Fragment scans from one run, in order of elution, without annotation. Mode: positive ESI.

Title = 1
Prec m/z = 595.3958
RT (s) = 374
Peak m/z  Relative intensity
180.0093  584
201.1051  505
270.1501  495
289.1910  455
311.2561  832
313.2702  1000
337.2718  812
541.3303  693
593.2925  723
593.3527  684
$$$$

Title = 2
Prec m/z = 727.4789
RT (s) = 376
Peak m/z  Relative intensity
281.1891  753
303.2955  654
382.3533  605
419.1797  913
419.2248  1000
483.3712  605
525.0679  605
585.3016  605
634.2380  593
723.5096  741
$$$$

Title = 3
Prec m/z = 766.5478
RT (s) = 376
Peak m/z  Relative intensity
159.1124  852
239.1377  836
280.2689  803
337.2682  885
387.2056  869
392.9955  984
492.8858  1000
596.2285  803
680.1057  836
694.4897  836
$$$$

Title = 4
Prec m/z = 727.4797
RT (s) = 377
Peak m/z  Relative intensity
139.1130  432
227.1278  849
245.1384  475
287.1505  461
301.1423  562
302.1437  1000
424.9160  468
435.2099  547
691.3877  518
725.3893  468
$$$$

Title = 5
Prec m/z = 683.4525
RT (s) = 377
Peak m/z  Relative intensity
134.0869  490
198.0267  528
199.0755  454
249.2160  500
297.0959  472
408.0459  528
445.7676  546
449.2577  472
597.3287  1000
598.3292  574
$$$$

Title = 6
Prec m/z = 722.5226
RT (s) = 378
Peak m/z  Relative intensity
133.0840  834
223.1139  792
245.1427  639
278.1241  723
481.5645  764
520.0001  695
713.3817  862
718.9044  667
719.4603  1000
720.4901  667
$$$$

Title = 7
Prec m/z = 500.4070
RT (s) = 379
Peak m/z  Relative intensity
205.1044  145
226.9533  103
236.1491  1000
237.1502  196
301.1419  137
327.2912  109
370.2552  105
373.6596  101
476.7817  103
497.2422  99
$$$$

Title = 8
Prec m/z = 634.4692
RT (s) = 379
Peak m/z  Relative intensity
110.0654  1000
135.0797  931
151.1312  913
259.1596  828
315.2013  931
354.1158  862
363.8573  948
480.8010  828
491.7943  828
553.7973  828
$$$$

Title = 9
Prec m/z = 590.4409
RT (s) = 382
Peak m/z  Relative intensity
115.0223  529
193.1784  617
230.9915  471
291.2356  471
313.2823  775
431.0384  480
432.5064  500
537.1347  588
573.3984  500
574.4031  1000
$$$$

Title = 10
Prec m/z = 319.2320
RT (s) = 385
Peak m/z  Relative intensity
101.0484  88
131.0020  306
147.0287  111
261.1044  78
270.1417  78
279.1515  1000
280.1547  136
288.1581  82
300.1843  95
317.2097  111
$$$$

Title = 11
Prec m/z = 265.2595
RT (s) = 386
Peak m/z  Relative intensity
109.1013  688
124.1212  464
135.1148  1000
149.1325  720
151.1516  1000
163.1415  664
195.1721  456
247.2404  808
248.2438  632
263.1569  632
$$$$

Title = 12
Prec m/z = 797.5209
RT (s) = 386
Peak m/z  Relative intensity
279.1506  198
339.2829  59
457.2903  67
538.3239  1000
538.8254  575
539.3258  269
539.8282  59
540.3226  65
540.8342  40
557.3009  57
$$$$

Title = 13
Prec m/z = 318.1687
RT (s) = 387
Peak m/z  Relative intensity
124.0325  64
124.9874  54
131.0025  81
156.0371  115
162.9744  83
277.1823  61
279.1515  1000
280.1593  80
281.1624  56
288.1530  62
$$$$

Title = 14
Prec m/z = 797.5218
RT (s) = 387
Peak m/z  Relative intensity
156.0339  94
279.1519  231
313.2711  91
327.1482  90
360.1855  94
457.3027  222
538.3232  1000
538.8297  540
539.3230  197
539.8326  110
$$$$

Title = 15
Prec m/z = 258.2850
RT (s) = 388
Peak m/z  Relative intensity
97.1007  554
133.0885  675
139.0637  1000
158.1115  527
159.0739  554
162.9704  540
183.0363  540
187.1463  689
218.0742  716
256.2951  540
$$$$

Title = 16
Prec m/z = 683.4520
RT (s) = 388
Peak m/z  Relative intensity
148.0883  768
279.1537  780
321.1988  780
339.2885  890
397.2319  890
421.2493  768
441.2911  1000
579.2600  890
604.3019  768
672.4407  756
$$$$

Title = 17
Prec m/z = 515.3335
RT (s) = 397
Peak m/z  Relative intensity
135.1156  587
173.0765  519
201.0911  490
203.0714  500
247.2404  558
265.2492  1000
339.2846  894
357.3030  836
387.2488  750
468.7244  490
$$$$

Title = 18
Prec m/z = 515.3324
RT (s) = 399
Peak m/z  Relative intensity
158.9663  353
192.9767  333
217.0796  379
246.0877  386
274.8682  333
277.8922  333
339.2866  484
341.2973  346
357.3038  1000
369.1456  353
$$$$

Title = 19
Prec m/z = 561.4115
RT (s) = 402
Peak m/z  Relative intensity
123.1168  646
232.9253  621
383.3349  671
399.3614  646
493.1324  722
510.4511  709
531.8896  848
537.2640  646
544.4795  658
559.3373  1000
$$$$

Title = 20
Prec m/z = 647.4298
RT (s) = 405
Peak m/z  Relative intensity
159.0791  475
181.1192  669
185.0912  398
201.0353  424
209.1225  398
219.1220  525
227.1122  500
302.1530  415
445.1462  415
467.3466  1000
$$$$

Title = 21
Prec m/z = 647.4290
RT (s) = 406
Peak m/z  Relative intensity
203.0544  558
226.9501  927
246.0905  600
332.2290  548
354.1814  579
467.3549  1000
468.3487  611
524.7534  726
600.2639  737
644.3946  600
$$$$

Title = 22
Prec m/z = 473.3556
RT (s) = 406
Peak m/z  Relative intensity
158.0341  743
171.1184  712
191.1094  727
221.2185  667
225.1220  757
249.8039  1000
315.1693  803
419.3105  712
431.2524  712
439.3163  682
$$$$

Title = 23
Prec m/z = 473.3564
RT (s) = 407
Peak m/z  Relative intensity
147.0803  746
219.2074  809
277.1559  857
372.2066  857
398.0220  762
414.2563  762
429.3665  857
457.2825  809
470.7387  968
471.2746  1000
$$$$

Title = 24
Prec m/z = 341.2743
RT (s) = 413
Peak m/z  Relative intensity
130.0778  663
243.2115  651
265.2502  759
281.1996  663
307.2228  904
311.1303  723
321.6782  651
323.2514  651
325.2177  1000
330.7004  771
$$$$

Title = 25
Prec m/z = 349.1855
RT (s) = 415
Peak m/z  Relative intensity
121.0982  505
191.1455  442
199.0732  433
250.1505  550
289.1714  451
293.1615  568
301.1757  1000
306.2528  460
317.1054  469
318.6809  496
$$$$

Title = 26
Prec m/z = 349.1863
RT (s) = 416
Peak m/z  Relative intensity
185.1321  402
201.1676  470
202.9782  521
261.1479  769
272.8758  393
282.1917  487
306.1100  410
307.6823  410
309.2062  675
347.2155  1000
$$$$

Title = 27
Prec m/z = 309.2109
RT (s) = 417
Peak m/z  Relative intensity
121.0608  355
134.9503  355
157.0974  341
173.1788  348
199.1375  341
244.2336  384
268.1720  449
279.1442  377
286.1632  435
307.2218  1000
$$$$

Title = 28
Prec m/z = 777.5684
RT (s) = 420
Peak m/z  Relative intensity
179.1721  625
273.1815  568
299.0755  568
314.2715  568
321.2258  613
352.2556  727
388.1153  580
497.3126  1000
521.3109  807
573.1322  580
$$$$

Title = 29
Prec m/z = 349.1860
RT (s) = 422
Peak m/z  Relative intensity
164.0779  703
196.9364  616
215.0321  681
216.0927  561
229.2047  583
231.9062  572
256.2240  583
270.3185  1000
318.6666  572
347.2155  857
$$$$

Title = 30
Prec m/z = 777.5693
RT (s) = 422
Peak m/z  Relative intensity
129.0540  714
159.1170  762
180.1138  889
257.2476  1000
367.1755  714
399.0557  714
562.8878  730
599.4559  730
682.4239  746
713.7128  825
$$$$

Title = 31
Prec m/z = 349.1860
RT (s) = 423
Peak m/z  Relative intensity
144.0719  1000
151.0702  771
161.1315  705
193.0154  705
201.1224  836
231.1551  951
237.0083  787
315.1379  819
315.1909  951
346.8753  836
$$$$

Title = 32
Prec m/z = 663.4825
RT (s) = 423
Peak m/z  Relative intensity
120.0906  624
140.1409  548
158.9939  1000
213.0695  559
247.1597  989
280.2127  538
387.3042  570
410.2606  570
528.8514  538
588.0164  538
$$$$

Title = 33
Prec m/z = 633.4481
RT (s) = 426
Peak m/z  Relative intensity
142.0842  906
213.1334  750
259.2014  750
260.8734  969
349.1771  890
351.2590  828
362.9167  813
565.4258  828
617.4343  969
631.4230  1000
$$$$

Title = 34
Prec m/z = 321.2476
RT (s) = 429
Peak m/z  Relative intensity
119.0873  219
156.0332  228
158.8032  215
160.0445  219
193.1011  461
226.1446  202
259.2975  206
317.1937  211
319.2208  1000
319.3097  219
$$$$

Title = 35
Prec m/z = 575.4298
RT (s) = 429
Peak m/z  Relative intensity
141.0612  247
159.1174  211
235.0197  199
393.2012  255
395.3678  215
413.3740  1000
414.3842  231
419.2213  215
512.3730  207
537.2734  227
$$$$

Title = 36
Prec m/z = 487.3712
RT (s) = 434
Peak m/z  Relative intensity
124.0307  682
135.1147  716
175.1146  659
185.0078  591
262.9027  580
305.1570  659
343.2161  864
385.2982  580
467.1931  557
485.3289  1000
$$$$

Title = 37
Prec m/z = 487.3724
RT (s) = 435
Peak m/z  Relative intensity
158.0444  200
158.1820  255
177.1323  185
221.1568  193
225.1792  185
243.1155  251
334.8175  193
404.8211  189
444.3622  189
485.3295  1000
$$$$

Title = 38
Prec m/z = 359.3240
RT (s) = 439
Peak m/z  Relative intensity
109.1016  127
113.1305  125
267.2672  714
268.2715  177
280.1632  136
285.2791  205
315.1613  119
341.3046  1000
342.3029  202
357.1990  138
$$$$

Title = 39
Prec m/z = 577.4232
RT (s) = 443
Peak m/z  Relative intensity
397.3449  1000
398.3481  488
399.3536  30
415.3575  135
575.4173  128
575.5038  37
$$$$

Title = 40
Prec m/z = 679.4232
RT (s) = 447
Peak m/z  Relative intensity
133.0980  398
137.1323  415
220.1516  407
311.2558  797
425.1759  1000
427.8385  492
495.2981  712
519.3477  500
624.2698  432
677.0587  407
$$$$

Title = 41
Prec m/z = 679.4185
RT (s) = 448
Peak m/z  Relative intensity
221.1597  436
226.9656  436
254.1798  468
290.2432  621
322.2756  476
365.0545  452
369.1399  484
425.1736  790
495.2915  1000
677.3675  476
$$$$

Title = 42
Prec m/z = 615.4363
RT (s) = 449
Peak m/z  Relative intensity
136.0809  694
163.1106  694
181.1269  706
197.1264  976
223.0103  682
235.1481  929
396.3677  1000
436.9135  682
613.3392  894
613.3884  859
$$$$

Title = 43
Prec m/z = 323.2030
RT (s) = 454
Peak m/z  Relative intensity
95.0857  641
105.0688  735
119.0178  1000
134.9780  719
210.1744  688
225.1700  688
239.1319  797
241.0932  766
292.9432  828
321.2365  656
$$$$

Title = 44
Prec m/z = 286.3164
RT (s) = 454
Peak m/z  Relative intensity
134.1032  429
160.1049  476
172.1041  410
177.1242  476
207.0700  391
243.0749  448
248.1524  448
267.2343  391
268.3016  924
284.2931  1000
$$$$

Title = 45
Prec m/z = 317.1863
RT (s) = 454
Peak m/z  Relative intensity
158.1518  500
171.0285  720
173.1369  540
174.1360  560
236.1408  530
261.2302  590
275.1256  770
279.2322  1000
282.1882  520
315.1644  790
$$$$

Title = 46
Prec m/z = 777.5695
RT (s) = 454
Peak m/z  Relative intensity
173.1317  302
181.1274  339
317.1689  321
331.2346  438
495.3005  370
497.3073  1000
521.2977  808
522.3063  432
523.3235  333
723.4374  420
$$$$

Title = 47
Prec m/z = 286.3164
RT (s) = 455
Peak m/z  Relative intensity
113.0079  275
186.0783  275
206.1861  282
207.1388  394
213.9626  289
239.1443  338
253.9196  282
259.1246  324
268.2951  345
284.3349  1000
$$$$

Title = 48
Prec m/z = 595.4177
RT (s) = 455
Peak m/z  Relative intensity
245.2314  64
311.2544  72
313.2749  155
317.1779  1000
318.1810  298
335.1884  231
336.1872  58
337.2701  125
339.2846  63
575.4987  72
$$$$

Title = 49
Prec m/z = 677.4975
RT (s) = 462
Peak m/z  Relative intensity
199.1488  703
314.1776  607
349.1771  679
395.3495  762
404.9048  893
445.1465  762
555.2174  655
568.7953  738
608.7539  655
675.2531  1000
$$$$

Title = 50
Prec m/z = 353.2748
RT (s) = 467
Peak m/z  Relative intensity
210.9714  546
214.9209  505
215.1806  546
231.1428  505
243.1772  566
269.1407  576
277.1792  536
333.1977  748
342.7059  1000
351.1879  556
$$$$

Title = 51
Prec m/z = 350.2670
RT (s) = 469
Peak m/z  Relative intensity
171.0769  826
172.0857  1000
201.1307  746
215.1222  778
227.1092  667
233.1622  683
234.0900  699
239.1687  841
239.2322  746
273.1057  730
$$$$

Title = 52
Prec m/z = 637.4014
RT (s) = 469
Peak m/z  Relative intensity
121.0324  634
158.9628  695
177.1030  659
296.2052  659
302.8629  719
313.2717  976
362.9193  976
467.3645  634
635.4221  1000
635.4592  781
$$$$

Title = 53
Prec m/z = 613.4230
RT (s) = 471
Peak m/z  Relative intensity
77.9052  413
105.0729  484
131.0852  516
167.1068  1000
197.1374  397
203.0536  460
546.4226  428
570.2629  428
611.2817  428
611.3563  452
$$$$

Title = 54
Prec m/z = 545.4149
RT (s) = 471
Peak m/z  Relative intensity
140.1008  688
157.0226  676
161.1290  637
185.1320  662
269.1735  701
457.2490  571
498.5435  792
501.8282  688
543.2900  662
543.3367  1000
$$$$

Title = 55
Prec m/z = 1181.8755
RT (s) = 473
Peak m/z  Relative intensity
317.6686  32
411.3608  1000
412.3646  391
413.3727  65
429.3686  69
430.3772  58
591.4233  615
592.4290  216
593.4265  128
594.4332  60
$$$$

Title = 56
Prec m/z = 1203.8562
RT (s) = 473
Peak m/z  Relative intensity
121.1089  58
161.0581  59
265.2726  58
543.1241  68
550.3275  55
605.2183  59
613.4053  1000
613.5059  62
614.4066  514
615.4138  165
$$$$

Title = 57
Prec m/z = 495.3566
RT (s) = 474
Peak m/z  Relative intensity
98.9529  675
111.9356  675
125.1365  735
217.1203  639
219.0748  662
261.1431  602
293.1779  1000
365.1641  662
477.3256  602
478.3420  988
$$$$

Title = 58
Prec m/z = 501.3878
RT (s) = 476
Peak m/z  Relative intensity
121.1023  667
174.1096  705
176.0846  628
411.1635  628
425.3224  731
441.1503  615
453.2401  654
455.3355  654
457.3279  756
499.3575  1000
$$$$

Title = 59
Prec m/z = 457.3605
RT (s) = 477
Peak m/z  Relative intensity
291.1847  273
295.1890  443
296.1890  330
313.2032  490
314.2198  263
331.2068  392
395.3337  284
406.3235  351
415.2344  1000
455.3443  335
$$$$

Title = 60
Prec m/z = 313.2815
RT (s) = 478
Peak m/z  Relative intensity
95.0857  610
151.1460  510
168.8949  480
175.0459  570
237.1112  1000
239.1750  590
239.2328  720
257.2461  800
258.2474  710
311.1903  510
$$$$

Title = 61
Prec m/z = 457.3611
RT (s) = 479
Peak m/z  Relative intensity
245.2330  271
275.1553  271
294.1673  292
295.1920  1000
314.2168  309
350.2675  362
415.2325  926
416.2394  617
455.2808  473
455.3147  324
$$$$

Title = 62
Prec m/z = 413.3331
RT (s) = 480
Peak m/z  Relative intensity
133.1048  244
159.1168  309
206.1688  269
241.1981  269
256.1982  289
287.2688  249
295.1930  1000
297.1991  319
313.2084  527
395.2122  244
$$$$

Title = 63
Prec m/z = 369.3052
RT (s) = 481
Peak m/z  Relative intensity
119.0936  525
143.0154  556
180.0574  475
201.1673  626
295.1918  414
299.1902  828
327.2276  465
350.2615  455
350.7578  1000
367.0832  465
$$$$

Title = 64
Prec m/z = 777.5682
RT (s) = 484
Peak m/z  Relative intensity
203.0482  355
240.1517  362
346.1715  369
367.2478  362
495.2841  413
496.7102  391
497.3028  1000
521.3068  775
614.5077  391
696.3961  565
$$$$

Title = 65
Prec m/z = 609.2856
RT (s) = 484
Peak m/z  Relative intensity
170.1023  504
476.2234  605
485.2297  588
489.4760  529
503.2352  521
515.2502  613
531.2382  555
550.2555  1000
551.2598  756
560.2126  580
$$$$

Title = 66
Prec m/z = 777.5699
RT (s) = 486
Peak m/z  Relative intensity
137.0646  800
188.0979  943
328.1321  1000
333.2385  814
343.1895  800
497.3075  829
519.6104  914
523.3196  786
744.4457  871
775.4591  971
$$$$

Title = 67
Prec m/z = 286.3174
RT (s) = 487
Peak m/z  Relative intensity
54.9110  329
143.0868  310
199.1373  280
239.1563  298
243.2336  1000
244.2318  534
245.1486  342
250.1689  354
284.2962  665
284.3261  609
$$$$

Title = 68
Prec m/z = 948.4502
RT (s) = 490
Peak m/z  Relative intensity
226.9487  444
673.2934  480
681.3168  468
816.3221  545
847.3742  491
848.3304  527
849.3512  722
886.4192  592
930.4101  1000
931.4144  556
$$$$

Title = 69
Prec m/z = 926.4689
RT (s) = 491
Peak m/z  Relative intensity
309.2369  411
377.1713  487
553.2297  476
621.2789  460
756.2732  643
795.3510  427
877.4002  843
908.4328  497
922.0132  1000
923.0125  838
$$$$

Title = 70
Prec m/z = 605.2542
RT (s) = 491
Peak m/z  Relative intensity
196.1218  419
473.1961  777
475.2170  402
476.2078  527
500.2197  668
545.2177  1000
546.2211  522
547.2214  783
548.2375  603
602.4202  511
$$$$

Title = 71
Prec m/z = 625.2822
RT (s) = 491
Peak m/z  Relative intensity
421.2370  913
449.2264  788
465.2220  721
492.2202  635
493.2603  721
509.2177  856
521.2593  1000
537.2169  721
538.2524  875
565.2444  712
$$$$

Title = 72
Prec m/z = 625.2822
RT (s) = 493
Peak m/z  Relative intensity
272.2025  453
373.1841  469
451.2032  547
465.2219  453
466.2315  427
467.2384  620
538.2512  1000
539.2589  515
548.2349  474
565.2396  755
$$$$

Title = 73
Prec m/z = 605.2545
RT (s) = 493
Peak m/z  Relative intensity
325.2099  1000
326.2161  491
473.1972  745
475.2237  431
533.2131  285
545.2167  431
546.2203  562
547.2215  438
549.2404  450
603.4040  322
$$$$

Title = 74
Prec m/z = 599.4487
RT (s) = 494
Peak m/z  Relative intensity
171.1203  36
189.1066  36
243.1526  34
319.1942  1000
320.1945  265
321.1974  41
337.2045  561
338.2062  204
351.2573  40
355.2190  45
$$$$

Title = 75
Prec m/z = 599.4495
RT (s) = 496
Peak m/z  Relative intensity
196.1320  83
319.1924  1000
320.1957  233
321.1968  74
323.1863  86
325.2096  77
337.2039  612
338.2052  177
341.1908  77
581.4023  61
$$$$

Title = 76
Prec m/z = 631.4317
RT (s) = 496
Peak m/z  Relative intensity
165.0735  262
224.0636  306
272.9941  277
325.2133  1000
348.7311  282
443.7286  252
499.5974  267
623.9218  296
628.4392  442
629.4368  495
$$$$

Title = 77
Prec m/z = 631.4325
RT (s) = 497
Peak m/z  Relative intensity
149.0929  1000
181.1204  637
203.0519  540
249.1504  540
265.2114  522
281.1796  513
369.2771  832
393.2921  753
410.7323  567
629.4301  726
$$$$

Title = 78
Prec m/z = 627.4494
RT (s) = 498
Peak m/z  Relative intensity
200.9983  780
203.0551  882
226.9505  824
227.1304  824
319.1925  780
353.1938  780
458.3307  780
502.1851  794
588.3965  1000
625.4374  971
$$$$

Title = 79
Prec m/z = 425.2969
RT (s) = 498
Peak m/z  Relative intensity
101.0046  377
133.0636  370
220.9351  435
275.0894  341
288.9292  413
325.2076  370
337.1702  413
353.1752  420
411.9756  398
423.2799  1000
$$$$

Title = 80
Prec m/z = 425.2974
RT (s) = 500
Peak m/z  Relative intensity
270.1479  420
327.2683  544
354.2762  464
393.2455  500
398.1941  471
408.3006  572
411.3622  739
415.2451  515
423.2442  486
423.2816  1000
$$$$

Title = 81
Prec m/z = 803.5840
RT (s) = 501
Peak m/z  Relative intensity
111.0806  485
219.0902  505
360.8918  534
466.5224  683
498.9044  525
523.3212  1000
563.3040  544
650.8517  574
732.4324  515
801.4788  564
$$$$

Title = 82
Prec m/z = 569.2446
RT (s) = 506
Peak m/z  Relative intensity
145.1031  891
158.9612  734
294.9379  750
302.1982  906
383.2454  844
406.1470  828
556.7564  766
564.2789  797
566.4107  797
567.4120  1000
$$$$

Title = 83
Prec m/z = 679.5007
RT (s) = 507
Peak m/z  Relative intensity
135.1191  677
161.1416  583
191.0738  458
252.1779  458
366.2225  1000
429.2968  469
438.2853  781
529.3685  541
650.4265  490
676.4808  781
$$$$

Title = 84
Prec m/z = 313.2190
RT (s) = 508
Peak m/z  Relative intensity
149.0177  761
150.1373  806
158.8761  776
177.1561  850
251.2353  1000
257.1200  761
262.1835  910
289.1816  821
295.2130  821
311.2532  806
$$$$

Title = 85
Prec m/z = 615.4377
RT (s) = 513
Peak m/z  Relative intensity
109.1029  529
181.1192  651
339.2888  1000
584.3804  645
584.8792  634
599.4063  424
612.9177  500
613.3366  593
613.3854  727
613.4433  384
$$$$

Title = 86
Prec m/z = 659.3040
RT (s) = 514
Peak m/z  Relative intensity
221.1183  486
236.1509  1000
237.1635  468
305.1845  569
330.0712  569
392.2647  486
590.8188  587
592.9589  468
656.3987  734
657.4050  569
$$$$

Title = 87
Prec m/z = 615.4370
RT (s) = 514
Peak m/z  Relative intensity
167.1083  403
179.1642  496
181.1225  1000
216.1775  442
221.1627  434
235.1389  411
358.1895  411
449.1615  411
524.6996  395
613.3354  643
$$$$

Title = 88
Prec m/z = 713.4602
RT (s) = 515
Peak m/z  Relative intensity
90.9765  376
226.9505  461
301.2167  419
425.1917  347
429.1631  1000
430.1746  397
511.3288  404
539.3147  639
637.3001  447
709.4603  504
$$$$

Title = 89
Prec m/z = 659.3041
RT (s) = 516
Peak m/z  Relative intensity
144.1040  1000
226.9519  486
350.1231  505
392.2646  981
484.3967  553
502.4074  562
521.1414  476
641.5234  486
655.3453  657
657.4008  838
$$$$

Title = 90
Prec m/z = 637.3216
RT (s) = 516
Peak m/z  Relative intensity
147.1138  277
239.0473  303
337.0226  1000
338.0250  384
389.2108  292
393.0835  594
525.1732  897
581.2389  982
582.2398  373
635.4265  266
$$$$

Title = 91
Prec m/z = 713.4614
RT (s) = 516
Peak m/z  Relative intensity
95.0863  639
141.0119  639
215.0557  581
254.1643  581
509.2168  593
537.4142  895
539.3231  1000
581.2376  663
638.2998  628
653.4033  581
$$$$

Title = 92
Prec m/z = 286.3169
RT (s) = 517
Peak m/z  Relative intensity
109.0990  288
119.0831  337
126.0938  368
198.2178  301
223.0462  337
236.1442  313
243.1374  307
264.0786  380
272.7282  307
284.2982  1000
$$$$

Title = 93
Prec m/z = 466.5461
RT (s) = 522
Peak m/z  Relative intensity
125.0499  603
158.1544  589
174.1361  616
242.0738  575
318.1480  658
347.9362  575
399.3180  658
410.2606  1000
410.7686  630
435.7702  644
$$$$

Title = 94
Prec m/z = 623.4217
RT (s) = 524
Peak m/z  Relative intensity
267.1335  870
337.2323  609
337.2692  816
338.2747  620
365.3130  707
486.1926  609
565.3733  663
620.4311  881
621.2676  761
621.4521  1000
$$$$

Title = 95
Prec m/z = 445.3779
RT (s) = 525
Peak m/z  Relative intensity
136.0367  461
189.1666  452
217.1645  452
300.1915  539
339.7107  478
380.4259  461
410.7683  470
427.3544  556
431.3407  800
443.3501  1000
$$$$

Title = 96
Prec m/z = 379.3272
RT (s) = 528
Peak m/z  Relative intensity
195.1783  240
263.0447  206
269.1380  202
295.1929  965
301.2080  459
313.2018  1000
331.2101  275
333.3154  227
377.2478  300
377.3076  227
$$$$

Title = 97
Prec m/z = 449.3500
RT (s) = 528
Peak m/z  Relative intensity
119.0810  766
143.0824  866
166.1955  1000
205.1219  733
236.1534  783
286.2349  750
288.2316  817
406.9142  917
429.3759  900
446.4036  750
$$$$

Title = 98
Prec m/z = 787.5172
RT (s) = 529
Peak m/z  Relative intensity
146.0735  218
205.0877  246
294.3556  294
373.1912  266
404.8334  218
493.2733  1000
532.4601  311
552.9932  214
785.4908  488
785.5417  238
$$$$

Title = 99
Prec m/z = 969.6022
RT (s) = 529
Peak m/z  Relative intensity
347.0918  511
363.0794  431
603.2435  518
658.3484  504
799.4377  424
841.4517  606
881.4890  1000
882.4862  467
951.5726  453
967.5567  467
$$$$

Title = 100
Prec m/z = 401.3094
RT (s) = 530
Peak m/z  Relative intensity
103.9580  594
162.9676  1000
243.0906  475
316.2484  525
329.8905  495
333.1704  783
360.8801  505
361.6858  485
372.8949  505
399.3071  852
$$$$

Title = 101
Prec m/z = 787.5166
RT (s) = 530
Peak m/z  Relative intensity
311.2570  462
373.1793  731
465.3521  567
475.2192  470
493.2722  1000
509.2778  664
532.4543  440
535.2972  448
702.4490  492
785.5508  440
$$$$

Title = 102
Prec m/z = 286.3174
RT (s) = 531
Peak m/z  Relative intensity
88.8759  126
135.9579  169
193.0541  123
199.0758  112
220.9288  187
221.1596  120
250.9726  118
255.1642  131
256.1092  171
284.2931  1000
$$$$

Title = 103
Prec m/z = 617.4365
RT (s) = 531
Peak m/z  Relative intensity
264.2465  118
301.2166  112
339.2918  116
347.1534  118
411.3631  122
431.2950  137
455.1875  122
561.1371  124
602.5224  197
615.4190  1000
$$$$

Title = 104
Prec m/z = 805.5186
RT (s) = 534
Peak m/z  Relative intensity
493.2787  152
525.2648  324
677.3883  140
678.3882  161
717.4193  130
757.4446  191
758.4467  223
801.4942  127
803.4899  1000
803.5594  493
$$$$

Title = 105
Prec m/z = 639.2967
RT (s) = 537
Peak m/z  Relative intensity
465.2268  311
480.2527  194
502.7294  169
503.2438  188
521.2520  216
565.2417  1000
566.2460  350
637.2363  175
637.3058  169
637.3722  221
$$$$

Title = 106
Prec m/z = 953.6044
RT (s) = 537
Peak m/z  Relative intensity
171.1161  181
233.1534  196
314.0786  196
319.1925  211
597.3964  207
657.3466  238
674.3583  272
949.2781  223
949.5461  253
951.5627  1000
$$$$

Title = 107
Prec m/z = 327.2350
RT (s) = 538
Peak m/z  Relative intensity
123.1125  756
141.0141  680
147.1168  551
181.1035  590
222.0575  551
247.0504  551
247.2381  577
265.2507  551
284.2896  1000
286.3054  846
$$$$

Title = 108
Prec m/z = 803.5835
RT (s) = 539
Peak m/z  Relative intensity
327.2348  1000
333.2208  460
441.1796  470
522.3273  600
523.3145  680
524.3170  660
525.3260  780
639.4073  490
715.3994  840
716.4022  750
$$$$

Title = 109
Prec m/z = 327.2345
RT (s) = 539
Peak m/z  Relative intensity
97.0637  261
135.1192  270
136.1205  248
150.1349  351
186.1571  392
248.2431  937
253.1655  252
265.2521  311
283.2593  311
284.2944  1000
$$$$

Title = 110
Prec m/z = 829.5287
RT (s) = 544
Peak m/z  Relative intensity
343.1320  676
519.2950  695
551.2827  714
647.3699  657
661.3893  676
701.4336  895
743.4298  666
783.4548  1000
812.4867  828
826.5285  666
$$$$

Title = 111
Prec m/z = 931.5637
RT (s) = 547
Peak m/z  Relative intensity
149.1318  474
189.1668  339
226.9518  304
277.2119  468
587.4647  614
605.4755  456
653.3108  1000
681.3490  444
682.3461  439
769.4850  538
$$$$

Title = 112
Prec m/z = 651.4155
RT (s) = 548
Peak m/z  Relative intensity
203.0546  89
565.2488  171
566.2529  98
614.0255  81
615.4243  1000
616.4204  391
617.4321  101
618.4359  111
648.3940  89
649.4418  114
$$$$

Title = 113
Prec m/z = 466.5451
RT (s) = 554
Peak m/z  Relative intensity
134.0987  766
214.2548  875
228.9276  890
284.9868  781
292.2218  922
342.1474  781
398.2332  781
405.8788  1000
427.3463  781
463.7878  1000
$$$$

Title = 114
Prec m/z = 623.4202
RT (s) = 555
Peak m/z  Relative intensity
158.9664  974
167.1409  718
333.2111  756
367.1756  744
545.2701  731
603.4530  923
609.4153  910
621.2645  1000
621.3588  744
621.3906  923
$$$$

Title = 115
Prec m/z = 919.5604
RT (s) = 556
Peak m/z  Relative intensity
190.0932  487
429.2849  432
466.5312  622
543.9697  432
655.3331  1000
667.3287  559
677.9738  586
695.4936  658
789.5123  559
789.8074  523
$$$$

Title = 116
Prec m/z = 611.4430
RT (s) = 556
Peak m/z  Relative intensity
106.9519  602
137.0927  723
145.1009  615
182.1172  615
269.1868  651
295.2336  602
315.1865  1000
333.2135  627
351.1847  832
609.4038  820
$$$$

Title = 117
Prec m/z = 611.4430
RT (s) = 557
Peak m/z  Relative intensity
211.1394  693
262.1288  707
277.2128  933
315.1961  1000
319.2229  760
351.2482  760
371.2827  707
393.3122  720
608.3864  867
609.4118  747
$$$$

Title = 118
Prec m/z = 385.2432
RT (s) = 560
Peak m/z  Relative intensity
127.1147  300
232.0879  295
277.9984  300
315.2272  1000
334.6752  300
367.3366  375
368.3349  370
383.2706  340
383.3056  595
383.3430  340
$$$$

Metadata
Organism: Cyanobacteria
MS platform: maXis
Preparation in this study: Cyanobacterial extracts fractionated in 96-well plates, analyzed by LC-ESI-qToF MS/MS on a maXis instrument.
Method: LC-ESI-qToF MS/MS, maXis
Study: Cyanobacteria
